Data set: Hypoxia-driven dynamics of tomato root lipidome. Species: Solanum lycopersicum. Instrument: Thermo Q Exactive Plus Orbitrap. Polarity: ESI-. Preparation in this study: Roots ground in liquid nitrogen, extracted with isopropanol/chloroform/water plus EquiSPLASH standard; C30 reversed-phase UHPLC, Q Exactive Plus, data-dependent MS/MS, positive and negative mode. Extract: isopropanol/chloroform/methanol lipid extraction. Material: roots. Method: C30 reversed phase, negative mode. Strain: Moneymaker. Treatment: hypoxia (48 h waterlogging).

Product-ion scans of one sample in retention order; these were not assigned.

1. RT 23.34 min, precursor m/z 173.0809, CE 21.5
strong: 111.080,173.081. medium: 99.924. weak: 75.964,110.128,129.878,148.840.

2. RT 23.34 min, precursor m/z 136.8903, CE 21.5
strong: 136.890. medium: 93.033,93.044. weak: 125.944.

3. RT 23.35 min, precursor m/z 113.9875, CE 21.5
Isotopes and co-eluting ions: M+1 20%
strong: 68.994,69.998. medium: 113.988. weak: 57.033,59.049,97.930.

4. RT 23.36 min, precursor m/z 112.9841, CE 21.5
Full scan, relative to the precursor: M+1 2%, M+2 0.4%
strong: 68.994. medium: 112.984.

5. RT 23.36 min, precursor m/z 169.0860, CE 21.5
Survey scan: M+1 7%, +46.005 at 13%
strong: 125.096,169.086. medium: 71.049. weak: 109.850,110.915.

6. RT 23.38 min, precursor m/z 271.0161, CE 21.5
strong: 70.521,112.984. medium: 163.238. weak: 50.522,63.240,63.760,87.714,94.651,97.601,104.877.

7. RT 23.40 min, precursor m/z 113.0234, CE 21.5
strong: 68.994.

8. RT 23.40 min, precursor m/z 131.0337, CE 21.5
strong: 87.044,99.924,113.925. medium: 54.911,85.064,122.077.

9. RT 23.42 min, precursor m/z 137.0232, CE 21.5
strong: 93.033,93.044,137.023. medium: 57.895,124.906.

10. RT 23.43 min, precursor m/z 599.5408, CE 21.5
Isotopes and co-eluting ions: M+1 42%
strong: 599.541. weak: 53.972,74.006,109.026,182.024,328.842,405.043,521.287,555.552.

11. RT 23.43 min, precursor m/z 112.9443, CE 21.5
strong: 68.994.

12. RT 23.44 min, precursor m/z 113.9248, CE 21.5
strong: 68.994,69.998,113.925. weak: 50.956,59.049,97.930.

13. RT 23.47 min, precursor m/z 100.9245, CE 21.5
strong: 100.924. weak: 61.054.

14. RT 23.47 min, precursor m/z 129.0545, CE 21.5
strong: 53.007,85.028,129.055. medium: 118.148.

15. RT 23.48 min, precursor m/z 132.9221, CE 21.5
strong: 115.919. medium: 132.922. weak: 100.932,116.919.

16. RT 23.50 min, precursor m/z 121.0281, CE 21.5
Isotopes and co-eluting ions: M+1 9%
strong: 121.028. medium: 70.611. weak: 50.429,94.028,94.833,105.980.

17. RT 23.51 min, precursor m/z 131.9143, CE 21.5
strong: 115.919. weak: 99.924,100.932,106.052,108.137.

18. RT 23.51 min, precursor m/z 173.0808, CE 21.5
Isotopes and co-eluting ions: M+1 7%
strong: 111.080,173.081. medium: 59.013,115.920,116.927.

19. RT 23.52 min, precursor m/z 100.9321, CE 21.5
strong: 100.932. weak: 78.981.

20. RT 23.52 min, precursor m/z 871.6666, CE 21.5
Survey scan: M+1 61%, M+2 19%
strong: 85.004,96.876,139.819,335.785,498.232,811.968.

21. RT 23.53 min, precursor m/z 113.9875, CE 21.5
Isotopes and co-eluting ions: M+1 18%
strong: 68.994,69.998. medium: 70.904,113.987. weak: 57.033,59.049,70.909,97.930.

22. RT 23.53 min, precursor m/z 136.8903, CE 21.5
strong: 136.890. medium: 93.033,93.044. weak: 84.882.

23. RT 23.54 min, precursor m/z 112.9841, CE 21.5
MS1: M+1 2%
strong: 68.994. medium: 112.984.

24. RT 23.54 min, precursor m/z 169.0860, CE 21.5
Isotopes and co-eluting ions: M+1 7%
strong: 125.096,169.086. weak: 80.985,89.887,126.100,136.880.

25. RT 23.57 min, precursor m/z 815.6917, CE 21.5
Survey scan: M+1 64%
strong: 815.694. weak: 215.861,326.679,521.788,778.500.

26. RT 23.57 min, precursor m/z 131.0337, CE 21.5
strong: 70.929,87.044,99.924,113.925,131.033. medium: 84.969.

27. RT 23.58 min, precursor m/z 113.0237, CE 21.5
strong: 68.994.

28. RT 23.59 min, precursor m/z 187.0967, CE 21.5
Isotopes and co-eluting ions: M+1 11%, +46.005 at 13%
strong: 125.096,187.097. medium: 143.898,159.892. weak: 58.888,74.890,142.897,158.892,162.819.

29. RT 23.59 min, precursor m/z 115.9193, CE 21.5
strong: 115.919. medium: 99.924.

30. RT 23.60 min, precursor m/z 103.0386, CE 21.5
strong: 57.033,68.999. weak: 59.049,69.951,103.038.

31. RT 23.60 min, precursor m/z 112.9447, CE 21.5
strong: 68.994.

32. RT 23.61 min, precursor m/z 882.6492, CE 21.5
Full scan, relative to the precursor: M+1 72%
strong: 115.919,158.974. medium: 100.932. weak: 203.085,364.229,429.913,465.902,510.126.

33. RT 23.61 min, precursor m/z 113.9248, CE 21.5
strong: 68.994,69.998,113.925. weak: 59.049,97.930.

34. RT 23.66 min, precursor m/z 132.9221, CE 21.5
strong: 115.919. medium: 132.922. weak: 100.932,116.919.

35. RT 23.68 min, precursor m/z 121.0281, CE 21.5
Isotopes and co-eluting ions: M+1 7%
strong: 121.028. medium: 70.611. weak: 61.480,61.680,64.424,79.548,96.447,110.390,118.087.

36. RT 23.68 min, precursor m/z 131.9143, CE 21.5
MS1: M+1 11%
strong: 115.919. medium: 99.924. weak: 100.932,118.005.

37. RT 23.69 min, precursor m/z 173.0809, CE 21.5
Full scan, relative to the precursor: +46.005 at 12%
strong: 111.080,173.081. weak: 76.995,116.927,123.024,155.884.

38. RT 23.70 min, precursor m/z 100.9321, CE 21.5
strong: 100.932. weak: 68.915,70.907,70.911.

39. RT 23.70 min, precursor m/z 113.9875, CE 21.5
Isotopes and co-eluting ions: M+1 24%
strong: 68.994,69.998. medium: 113.988. weak: 59.920,62.002,97.930.

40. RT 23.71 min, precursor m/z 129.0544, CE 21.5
strong: 71.196,71.200,85.028,129.054. medium: 101.023,105.402,109.594.

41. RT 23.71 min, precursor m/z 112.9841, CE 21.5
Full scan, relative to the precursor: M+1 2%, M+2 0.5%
strong: 68.994. medium: 112.984.

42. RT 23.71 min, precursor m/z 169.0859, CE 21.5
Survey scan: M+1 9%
strong: 71.050,125.096. medium: 169.086. weak: 57.953.

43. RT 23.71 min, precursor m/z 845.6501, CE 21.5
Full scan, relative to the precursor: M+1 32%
strong: 186.986,336.044,388.104,452.866,580.727,696.312.

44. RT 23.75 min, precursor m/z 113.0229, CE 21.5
strong: 68.994.

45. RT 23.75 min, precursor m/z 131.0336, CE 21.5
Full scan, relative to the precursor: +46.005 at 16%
strong: 50.076,77.014,85.064,87.043,113.925,131.033. medium: 57.071.

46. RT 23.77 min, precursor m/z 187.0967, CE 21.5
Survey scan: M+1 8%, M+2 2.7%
strong: 125.096,187.097. weak: 142.897,143.897,159.893.

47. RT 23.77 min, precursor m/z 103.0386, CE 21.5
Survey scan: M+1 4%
strong: 57.033,71.136. medium: 55.753,58.341,68.289,71.133,82.397,91.184,103.039.

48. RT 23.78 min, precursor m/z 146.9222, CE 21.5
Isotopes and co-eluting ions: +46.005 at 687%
strong: 71.195,71.199,90.932,91.930. medium: 94.757,109.619.

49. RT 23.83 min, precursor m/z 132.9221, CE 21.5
strong: 115.919. medium: 132.922. weak: 58.988,61.911.

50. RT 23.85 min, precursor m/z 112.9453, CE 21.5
strong: 68.994.

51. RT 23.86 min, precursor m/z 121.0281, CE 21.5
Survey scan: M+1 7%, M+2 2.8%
strong: 121.028. medium: 70.779. weak: 58.990,65.899,67.627,111.384.

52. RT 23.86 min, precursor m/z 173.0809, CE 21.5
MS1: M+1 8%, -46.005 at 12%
strong: 111.080,173.081. weak: 59.012,129.091,131.906.

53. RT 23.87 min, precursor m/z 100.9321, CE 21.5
strong: 100.932. weak: 55.975.

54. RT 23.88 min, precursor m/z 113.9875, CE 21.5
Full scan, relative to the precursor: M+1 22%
strong: 68.994,69.998. medium: 113.987.

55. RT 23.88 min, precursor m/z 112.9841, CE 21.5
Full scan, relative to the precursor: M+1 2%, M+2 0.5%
strong: 68.994. medium: 112.984.

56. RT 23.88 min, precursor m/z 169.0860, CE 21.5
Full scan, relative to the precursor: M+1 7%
strong: 68.985,125.096. medium: 71.049,169.086. weak: 52.906,89.864,97.065.

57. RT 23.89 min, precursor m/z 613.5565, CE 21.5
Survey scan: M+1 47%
strong: 613.556. weak: 220.207,236.944,351.012,424.500,569.566,571.709,573.012.

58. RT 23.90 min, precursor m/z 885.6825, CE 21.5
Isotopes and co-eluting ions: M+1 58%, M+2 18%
strong: 70.890,70.895. medium: 87.975,128.839,159.974,258.168,406.920,797.750.

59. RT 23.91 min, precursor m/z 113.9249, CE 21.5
strong: 68.994,69.998. medium: 113.925. weak: 57.033,59.049,78.072,88.072,94.095,97.930,106.933.

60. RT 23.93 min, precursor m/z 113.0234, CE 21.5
strong: 68.994.
